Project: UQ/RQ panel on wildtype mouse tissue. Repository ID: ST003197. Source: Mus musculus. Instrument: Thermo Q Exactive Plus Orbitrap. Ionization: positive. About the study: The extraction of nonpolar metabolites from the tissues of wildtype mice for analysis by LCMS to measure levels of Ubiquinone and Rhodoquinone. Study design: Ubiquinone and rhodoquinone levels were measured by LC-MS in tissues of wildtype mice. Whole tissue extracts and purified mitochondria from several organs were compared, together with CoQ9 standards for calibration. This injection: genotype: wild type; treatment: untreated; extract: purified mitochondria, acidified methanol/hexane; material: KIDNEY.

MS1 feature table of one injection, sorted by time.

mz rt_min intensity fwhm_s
863.418 9.89 6.7e4 2
989.400 9.89 6.4e4 4
846.452 9.89 5.8e4 4
799.524 9.89 4.9e4 1
800.539 9.89 4.8e4 4
835.438 9.89 4.8e4 1
967.394 9.89 4.5e4 2
806.003 9.89 4.1e4 5
858.444 9.89 1.3e5 3
821.601 9.89 7.0e4 1
966.487 9.89 5.1e4 1
990.416 9.89 4.5e4 2
794.000 9.89 3.8e4 5
892.469 9.90 6.5e4 3
987.445 9.90 4.1e4 2
860.552 9.90 8.3e4 2
933.550 9.90 6.7e4 3
821.444 9.90 6.6e4 1
949.509 9.90 4.5e4 1
785.507 9.90 9.6e4 3
851.490 9.90 5.1e4 3
977.422 9.90 4.9e4 7
914.459 9.90 4.3e4 1
913.587 9.90 3.7e4 1
847.461 9.90 4.9e4 3
903.579 9.90 4.3e4 1
916.470 9.90 4.2e4 3
917.462 9.91 5.4e4 6
925.742 9.91 4.0e4 6
891.443 9.91 8.3e4 1
819.617 9.91 7.9e4 2
880.605 9.91 3.7e4 1
874.462 9.91 1.3e5 10
849.459 9.91 7.6e4 11
892.476 9.91 4.9e4 1
843.450 9.91 4.7e4 1
842.439 9.92 5.3e4 1
819.600 9.92 4.7e4 0
976.430 9.92 3.5e4 1
944.492 9.92 5.5e4 6
914.450 9.92 4.0e4 1
780.994 9.92 3.5e4 2
845.538 9.92 4.7e4 1
821.458 9.92 4.5e4 2
987.445 9.92 4.1e4 1
923.491 9.92 3.9e4 4
820.439 9.92 1.2e5 9
933.577 9.92 8.9e4 1
857.443 9.92 9.1e4 2
803.455 9.92 8.3e4 3
795.452 9.92 5.5e4 5
949.505 9.92 4.2e4 1
854.561 9.93 4.8e4 4
862.419 9.93 1.0e5 5
821.597 9.93 9.8e4 8
880.421 9.93 7.5e4 2
846.462 9.93 4.8e4 4
877.571 9.93 1.2e5 10
861.423 9.93 6.5e4 2
917.476 9.93 4.0e4 1
852.551 9.93 5.7e4 9
934.547 9.93 5.4e4 1
966.489 9.93 4.1e4 1
890.438 9.94 1.1e5 9
819.623 9.94 7.9e4 4
799.538 9.94 4.9e4 3
878.566 9.94 4.1e4 1
917.461 9.94 4.0e4 1
889.593 9.94 1.3e5 12
794.447 9.94 8.4e4 9
907.473 9.94 8.3e4 1
975.420 9.94 6.0e4 7
863.435 9.94 4.9e4 10
851.485 9.94 4.6e4 1
827.467 9.94 4.1e4 1
890.463 9.94 8.2e4 2
761.577 9.94 4.0e4 2
860.558 9.94 9.1e4 7
857.416 9.94 8.0e4 1
843.450 9.94 4.7e4 3
942.489 9.95 8.7e4 4
869.444 9.95 7.3e4 1
914.447 9.95 5.2e4 2
854.424 9.95 6.0e4 3
889.436 9.95 5.3e4 13
926.561 9.95 4.5e4 3
880.604 9.95 3.7e4 1
801.532 9.95 4.4e4 2
870.437 9.95 8.0e4 2
822.605 9.95 6.1e4 3
886.552 9.95 5.2e4 5
842.429 9.95 4.2e4 1
948.735 9.95 3.5e4 1
803.454 9.96 7.6e4 1
857.446 9.96 7.5e4 2
965.507 9.96 6.3e4 1
835.536 9.96 5.8e4 2
907.489 9.96 5.5e4 1
878.583 9.96 5.4e4 2
855.572 9.96 3.9e4 4
903.570 9.96 5.0e4 4
991.405 9.96 4.6e4 1
975.417 9.96 3.8e4 1
847.468 9.96 3.7e4 1
929.603 9.97 1.6e5 10
878.563 9.97 4.8e4 2
893.486 9.97 3.5e4 1
800.542 9.97 5.8e4 2
870.428 9.97 5.6e4 1
832.454 9.97 4.8e4 1
785.612 9.98 1.1e5 1
845.541 9.98 5.9e4 4
761.579 9.98 4.4e4 1
839.566 9.98 7.1e4 1
930.605 9.98 6.0e4 9
861.428 9.98 5.1e4 1
730.566 9.98 4.2e4 3
802.453 9.98 1.0e5 2
822.439 9.98 6.2e4 2
903.594 9.98 5.4e4 1
820.459 9.98 9.3e4 3
890.465 9.98 8.6e4 3
691.510 9.98 6.7e4 25
774.248 9.98 5.1e4 1
855.561 9.98 4.2e4 1
869.466 9.99 5.1e4 2
935.549 9.99 4.2e4 2
847.468 9.99 3.8e4 1
856.444 9.99 8.6e4 1
907.617 9.99 6.3e4 5
794.455 9.99 4.5e4 1
927.513 9.99 5.4e4 4
938.439 9.99 5.7e4 3
803.467 9.99 5.3e4 1
878.425 9.99 4.6e4 5
835.517 10.00 1.3e5 1
785.600 10.00 7.0e4 1
848.466 10.00 5.5e4 1
822.464 10.00 4.6e4 2
888.433 10.00 9.1e4 8
871.452 10.00 4.8e4 4
851.487 10.00 5.5e4 4
842.446 10.00 4.8e4 4
930.433 10.00 3.7e4 3
766.772 10.00 3.6e4 2
755.540 10.01 7.9e4 3
802.543 10.01 7.3e4 3
994.573 10.01 7.3e4 3
845.552 10.01 6.8e4 1
967.549 10.01 6.4e4 2
871.434 10.01 5.0e4 1
843.571 10.01 4.2e4 2
801.550 10.01 7.4e4 2
944.472 10.01 5.4e4 2
903.489 10.01 8.2e4 3
944.488 10.01 5.8e4 3
720.558 10.01 3.7e4 1
729.548 10.01 3.5e4 2
800.553 10.02 1.5e5 4
879.489 10.02 1.1e5 2
898.543 10.02 1.0e5 2
861.534 10.02 1.0e5 1
870.428 10.02 1.0e5 4
920.708 10.02 4.9e4 3
878.475 10.02 1.5e5 2
872.530 10.02 1.4e5 2
886.507 10.02 1.4e5 1
888.565 10.02 1.2e5 2
950.539 10.02 1.2e5 3
852.446 10.02 8.9e4 2
955.528 10.02 8.0e4 3
920.471 10.02 6.1e4 1
947.486 10.02 5.3e4 4
966.542 10.02 1.6e5 3
906.507 10.02 1.5e5 3
931.531 10.02 1.5e5 3
880.483 10.02 1.1e5 2
927.491 10.02 1.0e5 3
932.526 10.02 8.3e4 2
954.476 10.02 6.8e4 3
948.741 10.02 4.4e4 11
916.532 10.02 1.0e5 3
839.570 10.02 1.6e5 4
941.509 10.02 1.3e5 2
727.556 10.02 1.1e5 4
951.566 10.02 6.1e4 1
925.529 10.02 4.6e4 1
826.458 10.02 3.8e4 1
934.552 10.03 1.7e5 4
908.512 10.03 8.1e4 3
939.458 10.03 3.8e4 1
922.721 10.03 1.0e5 4
880.607 10.03 3.6e4 1
848.549 10.03 3.6e4 2
820.581 10.03 1.4e5 2
857.515 10.03 9.7e4 4
842.591 10.03 6.3e4 3
913.573 10.03 5.9e4 10
846.555 10.03 1.2e5 1
935.555 10.03 7.7e4 2
799.535 10.03 7.5e4 4
877.562 10.04 1.4e5 58
822.603 10.04 4.8e4 1
847.548 10.04 4.1e4 1
619.310 10.04 3.9e4 2
819.611 10.04 7.6e4 1
897.482 10.04 6.8e4 1
896.467 10.04 5.7e4 2
891.476 10.04 4.2e4 1
799.527 10.04 6.7e4 1
949.512 10.04 4.6e4 1
938.453 10.04 3.9e4 5
860.537 10.04 9.6e4 21
826.475 10.04 5.8e4 1
926.562 10.04 5.8e4 3
927.525 10.05 7.4e4 3
878.569 10.05 4.7e4 1
847.554 10.05 7.3e4 2
862.440 10.05 5.9e4 1
908.498 10.05 5.9e4 1
925.518 10.05 9.9e4 4
927.744 10.05 6.4e4 2
926.540 10.05 5.9e4 3
937.456 10.05 5.1e4 12
885.554 10.05 1.3e5 21
826.452 10.05 6.7e4 2
870.443 10.05 4.7e4 4
848.469 10.05 5.7e4 2
872.456 10.05 4.8e4 1
922.495 10.05 4.3e4 1
943.489 10.06 6.9e4 15
799.533 10.06 4.9e4 4
945.488 10.06 3.6e4 2
882.488 10.06 1.1e5 12
949.532 10.06 6.3e4 2
965.503 10.06 5.4e4 1
940.510 10.06 5.0e4 1
822.579 10.06 4.4e4 1
873.482 10.06 3.7e4 1
921.482 10.06 6.3e4 7
896.445 10.06 6.3e4 1
857.531 10.06 4.9e4 1
890.600 10.06 4.4e4 2
966.518 10.06 3.9e4 1
850.480 10.06 9.8e4 17
903.595 10.06 8.1e4 2
848.444 10.06 7.4e4 2
736.530 10.06 5.9e4 19
949.516 10.06 5.6e4 1
861.531 10.06 5.2e4 1
801.567 10.06 5.0e4 1
802.462 10.07 1.2e5 2
890.463 10.07 5.8e4 6
865.611 10.07 3.7e4 2
761.598 10.07 5.5e4 1
898.482 10.07 4.2e4 2
827.478 10.07 3.9e4 1
874.463 10.07 1.2e5 14
730.568 10.07 4.3e4 4
878.582 10.08 6.6e4 3
801.552 10.08 3.7e4 1
822.462 10.08 5.4e4 7
822.590 10.08 5.0e4 2
891.478 10.08 4.4e4 1
869.459 10.08 5.0e4 6
811.518 10.08 1.4e5 45
865.446 10.08 6.3e4 2
891.465 10.08 4.1e4 4
802.433 10.09 9.9e4 3
822.438 10.09 6.2e4 1
845.548 10.09 9.7e4 4
822.607 10.09 7.1e4 4
897.480 10.09 5.0e4 9
795.454 10.09 4.2e4 7
949.504 10.09 4.2e4 1
826.479 10.09 3.9e4 1
755.557 10.09 5.5e4 6
896.456 10.09 6.3e4 2
856.446 10.09 6.2e4 2
747.586 10.10 1.6e5 1
831.584 10.10 1.1e5 2
880.614 10.10 6.4e4 2
868.452 10.10 5.7e4 1
939.463 10.10 4.3e4 7
886.728 10.10 4.0e4 8
823.458 10.10 5.3e4 29
864.433 10.10 9.6e4 16
925.512 10.10 6.3e4 19
736.531 10.10 5.3e4 4
841.435 10.10 5.2e4 1
846.534 10.10 5.1e4 1
831.561 10.11 1.1e5 2
862.448 10.11 4.2e4 3
840.440 10.11 1.0e5 9
766.772 10.11 4.3e4 1
842.585 10.11 3.7e4 4
899.468 10.11 3.5e4 4
858.476 10.11 5.5e4 2
913.573 10.11 4.1e4 1
664.465 10.11 3.8e4 14
803.452 10.12 6.4e4 2
844.536 10.12 8.4e4 4
754.553 10.12 9.5e4 1
841.447 10.12 6.0e4 7
631.559 10.12 5.0e4 20
890.596 10.12 4.4e4 1
729.564 10.12 3.5e4 1
834.616 10.12 1.6e5 1
747.586 10.12 1.6e5 1
852.563 10.12 9.2e4 5
868.465 10.12 5.1e4 2
794.456 10.12 3.9e4 5
880.590 10.13 4.4e4 1
872.468 10.13 4.4e4 5
896.457 10.13 5.7e4 1
856.445 10.13 5.1e4 3
834.590 10.14 1.7e5 1
927.757 10.14 8.4e4 7
875.466 10.14 7.0e4 11
878.581 10.14 7.6e4 5
802.455 10.14 7.6e4 10
858.453 10.14 6.3e4 2
881.505 10.14 6.0e4 1
921.478 10.14 3.5e4 2
839.563 10.14 7.3e4 3
898.475 10.14 4.7e4 5
786.623 10.14 3.7e4 1
846.548 10.14 3.5e4 1
848.460 10.14 7.8e4 21
747.587 10.15 1.4e5 1
766.774 10.15 3.7e4 2
803.474 10.15 5.7e4 1
896.473 10.15 5.0e4 5
840.586 10.15 3.5e4 1
890.609 10.15 3.7e4 1
822.439 10.15 5.9e4 1
907.634 10.16 1.0e5 1
868.453 10.16 5.4e4 1
849.466 10.16 4.6e4 19
861.544 10.16 3.9e4 1
937.447 10.16 3.9e4 1
831.560 10.16 8.7e4 2
930.608 10.16 7.9e4 8
858.476 10.16 6.3e4 3
875.480 10.16 5.4e4 3
755.564 10.16 4.5e4 2
822.459 10.16 4.7e4 1
872.465 10.16 4.5e4 4
881.494 10.17 5.9e4 2
844.516 10.17 5.3e4 1
839.570 10.17 5.8e4 3
890.463 10.17 5.3e4 9
865.437 10.17 5.2e4 1
908.493 10.17 4.7e4 1
898.469 10.17 3.6e4 3
803.478 10.17 6.4e4 1
942.484 10.17 4.8e4 7
913.570 10.17 4.7e4 3
857.506 10.17 4.5e4 2
862.632 10.17 3.6e4 2
907.634 10.18 8.5e4 1
865.451 10.18 5.2e4 11
856.448 10.18 5.2e4 3
965.484 10.18 4.7e4 10
930.611 10.18 8.2e4 5
858.470 10.18 6.8e4 3
869.458 10.18 4.2e4 3
822.440 10.19 5.7e4 1
803.470 10.19 4.8e4 3
861.470 10.19 3.6e4 1
786.504 10.19 1.2e5 2
907.607 10.19 7.9e4 1
825.465 10.19 5.4e4 10
851.484 10.19 4.4e4 1
736.518 10.19 5.5e4 1
908.498 10.20 4.6e4 10
913.570 10.20 4.4e4 1
831.561 10.20 1.1e5 2
857.485 10.20 3.4e4 1
927.756 10.20 8.4e4 6
840.445 10.20 7.5e4 1
736.531 10.20 6.1e4 4
874.717 10.21 1.0e5 16
890.591 10.21 4.6e4 1
878.561 10.21 4.7e4 1
855.557 10.21 3.5e4 2
755.556 10.21 4.1e4 2
942.478 10.21 4.1e4 1
799.539 10.21 4.0e4 4
747.569 10.21 1.6e5 13
720.565 10.21 5.1e4 1
825.471 10.22 4.7e4 1
886.730 10.22 4.6e4 18
907.610 10.22 6.8e4 2
875.481 10.22 5.8e4 1
896.485 10.23 4.9e4 1
844.527 10.23 5.1e4 3
913.576 10.23 3.9e4 1
858.464 10.23 7.4e4 1
894.503 10.23 3.5e4 1
